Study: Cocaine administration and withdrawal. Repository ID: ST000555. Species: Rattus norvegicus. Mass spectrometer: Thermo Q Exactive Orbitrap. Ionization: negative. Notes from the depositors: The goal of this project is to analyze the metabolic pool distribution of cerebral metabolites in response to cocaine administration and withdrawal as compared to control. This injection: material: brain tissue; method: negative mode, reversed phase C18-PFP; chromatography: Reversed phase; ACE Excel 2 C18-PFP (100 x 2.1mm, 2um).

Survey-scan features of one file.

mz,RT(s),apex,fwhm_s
504.4,314,1.1e4,4
395.4,314,9.7e3,4
753.5,314,8.4e3,3
660.8,314,8.1e3,4
628.7,314,8.0e3,3
769.1,314,7.6e3,2
764.8,314,7.5e3,2
563.2,314,7.2e3,5
159.1,314,6.9e3,9
390.2,314,6.2e3,5
620.7,314,5.7e3,4
428.0,315,3.6e4,1
847.1,315,3.4e4,5
463.5,315,3.3e4,3
258.3,315,2.3e4,3
979.3,315,1.9e4,4
836.4,315,1.9e4,6
659.1,315,1.9e4,2
932.7,315,1.7e4,4
440.2,315,1.7e4,4
500.5,315,1.6e4,4
633.5,315,1.4e4,3
290.4,315,1.4e4,2
272.2,315,1.4e4,3
801.7,315,1.2e4,3
964.9,315,1.0e4,2
972.4,315,9.7e3,6
730.3,315,9.2e3,3
717.5,315,9.2e3,3
412.6,315,9.1e3,6
604.8,315,8.6e3,2
380.3,315,8.4e3,4
670.7,315,8.2e3,4
713.2,315,7.8e3,5
521.4,315,7.2e3,4
480.6,315,6.2e3,2
473.2,315,2.2e4,2
782.6,315,1.9e4,4
426.3,315,1.9e4,3
930.6,315,1.6e4,3
825.6,315,1.4e4,4
388.8,315,9.9e3,2
909.0,315,9.8e3,3
667.7,315,8.5e3,3
467.4,315,7.0e3,4
496.9,315,6.7e3,8
975.1,315,6.5e3,3
581.3,315,5.8e3,3
293.3,316,2.6e4,2
886.4,316,2.5e4,5
565.0,316,1.9e4,1
931.7,316,1.8e4,6
809.7,316,1.4e4,3
915.3,316,1.2e4,3
903.7,316,1.2e4,7
890.8,316,9.9e3,3
944.3,316,9.5e3,5
672.7,316,8.4e3,6
687.4,316,7.4e3,6
804.9,316,6.7e3,8
716.4,316,5.8e3,5
957.9,316,2.8e4,7
567.5,316,1.7e4,3
857.7,316,1.6e4,6
953.8,316,1.5e4,6
941.4,316,1.1e4,4
938.0,316,1.1e4,4
631.9,316,7.7e3,5
359.2,316,3.7e4,2
320.9,316,2.8e4,1
415.1,316,1.6e4,4
286.8,316,1.5e4,3
955.9,316,1.2e4,3
379.4,316,9.6e3,3
680.8,316,7.4e3,3
935.2,316,7.2e3,8
135.0,316,6.4e3,5
719.4,316,6.3e3,6
383.1,317,2.3e4,2
309.3,317,2.0e4,2
819.8,317,1.6e4,4
478.7,317,1.3e4,3
375.2,317,1.2e4,3
609.5,317,1.1e4,3
699.5,317,9.8e3,3
692.3,317,8.6e3,2
716.8,317,8.2e3,2
728.7,317,7.3e3,3
799.6,317,7.0e3,3
367.3,317,6.5e3,2
296.7,317,3.2e4,3
287.3,317,3.0e4,2
373.1,317,2.9e4,4
542.3,317,2.9e4,2
959.1,317,2.0e4,6
323.3,317,1.8e4,2
824.6,317,1.5e4,5
502.9,317,1.3e4,2
288.3,317,1.3e4,1
882.3,317,1.3e4,6
